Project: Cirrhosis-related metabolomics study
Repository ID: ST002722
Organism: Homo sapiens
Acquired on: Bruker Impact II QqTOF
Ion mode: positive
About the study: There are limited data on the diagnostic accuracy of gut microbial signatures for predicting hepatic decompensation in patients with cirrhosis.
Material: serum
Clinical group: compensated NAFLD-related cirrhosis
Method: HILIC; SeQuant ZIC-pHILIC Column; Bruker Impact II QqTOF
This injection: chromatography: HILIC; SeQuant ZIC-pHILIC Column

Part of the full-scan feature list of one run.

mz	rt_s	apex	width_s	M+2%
708.491	133	3.5e3	30	-
725.510	133	3.3e3	27	-
831.586	133	3.1e3	30	-
810.568	133	3.0e3	35	-
837.578	133	3.0e3	12	-
386.282	136	1.9e4	18	-
430.308	136	1.5e4	18	-
325.227	136	1.3e4	18	-
474.334	136	9.9e3	15	-
417.255	136	9.3e3	18	-
518.361	136	7.5e3	18	-
562.386	136	4.7e3	21	-
773.547	136	4.0e3	35	-
606.415	136	3.9e3	18	-
788.556	136	3.3e3	33	-
456.326	136	3.1e3	15	-
817.578	136	2.9e3	35	-
650.459	136	2.7e3	15	-
846.598	136	2.6e3	38	-
342.256	139	1.6e4	18	-
281.203	139	1.4e4	15	-
420.266	139	1.4e4	21	-
237.176	139	1.3e4	15	-
403.240	139	1.2e4	18	-
335.229	139	7.5e3	21	-
337.244	139	7.3e3	18	-
319.234	139	4.3e3	21	-
715.507	139	4.0e3	35	-
764.516	139	3.8e3	15	-
317.218	139	3.8e3	21	-
559.390	139	3.7e3	15	-
298.230	139	3.6e3	12	-
686.486	139	3.3e3	41	-
657.467	139	2.7e3	44	-
650.445	139	2.7e3	21	-
389.224	142	1.4e4	15	-
301.224	142	7.8e3	18	-
460.318	142	5.9e3	18	-
486.335	142	5.0e3	15	-
257.182	142	4.9e3	21	-
442.309	142	4.5e3	21	-
135.106	142	4.2e3	18	-
504.345	142	4.0e3	15	-
759.537	142	4.0e3	50	-
155.112	142	3.9e3	24	-
398.283	142	3.9e3	12	-
730.519	142	3.4e3	65	-
701.498	142	3.3e3	59	-
359.229	142	2.9e3	27	-
247.160	145	2.4e4	15	-
267.187	145	1.9e4	15	-
328.240	145	1.4e4	18	-
229.150	145	1.4e4	18	-
406.251	145	1.3e4	18	-
372.267	145	1.3e4	18	-
416.293	145	9.7e3	18	-
311.214	145	9.3e3	15	-
530.362	145	6.5e3	12	-
618.418	145	6.2e3	15	-
574.390	145	6.1e3	15	-
662.446	145	5.5e3	15	-
227.134	145	4.6e3	18	-
117.096	145	3.5e3	30	-
223.160	148	1.6e4	18	-
193.149	148	1.1e4	15	-
472.319	148	8.0e3	15	-
392.235	148	7.9e3	15	-
560.373	148	7.5e3	15	-
516.347	148	6.9e3	15	-
604.401	148	6.3e3	12	-
375.209	148	5.9e3	15	-
428.294	148	5.6e3	15	-
648.427	148	5.1e3	15	-
284.214	148	4.8e3	15	-
692.452	148	4.7e3	12	-
446.299	148	3.7e3	15	-
191.112	148	3.0e3	18	-
384.266	148	2.9e3	12	-
745.529	148	2.6e3	112	-
378.220	150	6.3e3	12	-
358.251	150	5.8e3	15	-
608.395	150	5.3e3	18	-
361.193	150	5.3e3	15	-
652.419	150	5.0e3	18	-
590.385	150	4.9e3	15	-
402.276	150	4.3e3	15	-
172.139	150	4.0e3	24	-
740.473	150	2.8e3	15	-
678.438	150	2.7e3	21	-
423.283	150	2.6e3	18	-
233.145	153	3.2e4	15	-
215.134	153	1.4e4	18	-
458.303	153	8.8e3	12	-
414.277	153	7.1e3	15	-
502.330	153	6.6e3	12	-
314.224	153	6.3e3	12	-
461.283	153	6.0e3	18	-
520.339	153	5.8e3	15	-
370.252	153	5.1e3	12	-
564.368	153	4.6e3	18	-
250.172	153	4.5e3	12	-
297.198	153	4.1e3	15	-
230.091	153	3.5e3	21	-
696.448	153	3.3e3	18	-
443.273	153	2.8e3	18	-
489.322	153	2.7e3	21	-
213.118	153	2.6e3	18	-
253.171	156	1.4e4	18	-
432.287	156	6.5e3	21	-
400.260	156	6.4e3	15	-
476.313	156	5.9e3	18	-
444.287	156	5.7e3	15	-
904.600	156	4.9e3	38	31
488.316	156	4.6e3	15	-
532.340	156	4.1e3	15	-
270.198	156	3.4e3	12	-
204.129	156	3.3e3	12	-
209.144	159	1.9e4	15	-
179.133	159	9.0e3	18	-
388.262	159	7.8e3	18	-
216.166	159	7.0e3	15	-
356.235	159	5.1e3	12	-
422.246	159	5.1e3	15	-
157.091	159	4.1e3	15	-
139.080	159	3.8e3	15	-
295.182	159	3.5e3	12	-
880.603	159	3.1e3	44	-
103.080	159	2.9e3	12	-
195.093	159	2.8e3	12	-
219.129	162	2.2e4	12	-
201.118	162	1.1e4	15	-
344.235	162	9.7e3	18	-
105.095	162	5.4e3	9	-
361.231	162	3.0e3	12	-
430.272	162	2.7e3	15	-
362.124	165	3.8e4	27	6
226.186	165	1.2e4	15	-
244.197	165	1.2e4	15	-
300.209	165	1.1e4	18	-
283.182	165	7.4e3	18	-
173.122	165	3.9e3	18	-
386.246	165	3.5e3	15	-
342.220	165	3.4e3	18	-
243.129	165	3.4e3	15	-
143.075	165	3.1e3	21	-
157.128	165	2.8e3	15	-
242.182	165	2.8e3	15	-
377.240	165	2.7e3	24	-
396.282	168	4.4e3	15	-
392.099	168	4.2e3	24	-
281.166	168	3.8e3	12	-
341.219	168	2.7e3	24	-
339.203	168	2.5e3	18	-
239.155	171	3.0e4	15	-
187.102	171	1.4e4	21	-
205.113	171	6.8e3	15	-
256.182	171	6.0e3	15	-
375.223	171	4.5e3	27	-
169.091	171	4.0e3	30	-
273.177	174	3.3e3	12	-
185.123	174	2.6e3	24	-
195.128	177	1.2e5	15	-
378.119	177	1.9e4	24	-
165.117	177	1.4e4	12	-
133.091	177	4.8e3	18	-
89.064	177	4.7e3	24	-
212.155	177	4.4e3	12	-
158.123	180	1.0e4	18	-
184.139	180	8.2e3	15	-
202.150	180	7.3e3	15	-
333.213	180	3.2e3	24	-
173.086	180	3.1e3	41	-
353.239	180	3.0e3	30	-
114.096	183	2.1e4	15	-
351.224	183	1.3e4	21	-
315.203	183	8.0e3	18	-
388.276	183	3.8e3	24	-
803.562	183	3.7e3	65	-
198.155	186	3.3e3	12	-
369.233	186	2.7e3	24	-
171.107	189	6.2e3	26	-
785.601	189	5.8e3	23	18
144.107	189	3.8e3	18	-
827.557	189	3.2e3	44	-
410.334	192	6.1e3	33	-
153.096	192	4.8e3	56	-
231.129	195	2.7e3	15	-
151.102	204	6.6e4	15	-
168.129	204	7.5e3	12	-
89.064	204	7.0e3	15	-
448.314	204	2.6e3	33	-
185.134	207	1.0e5	18	-
126.096	207	8.8e3	18	-
125.112	207	3.9e3	18	-
143.123	207	2.6e3	15	-
333.152	210	2.4e4	24	-
743.395	210	2.6e3	27	-
100.080	213	3.6e4	15	-
238.096	213	3.4e4	24	5
178.095	213	6.2e3	15	-
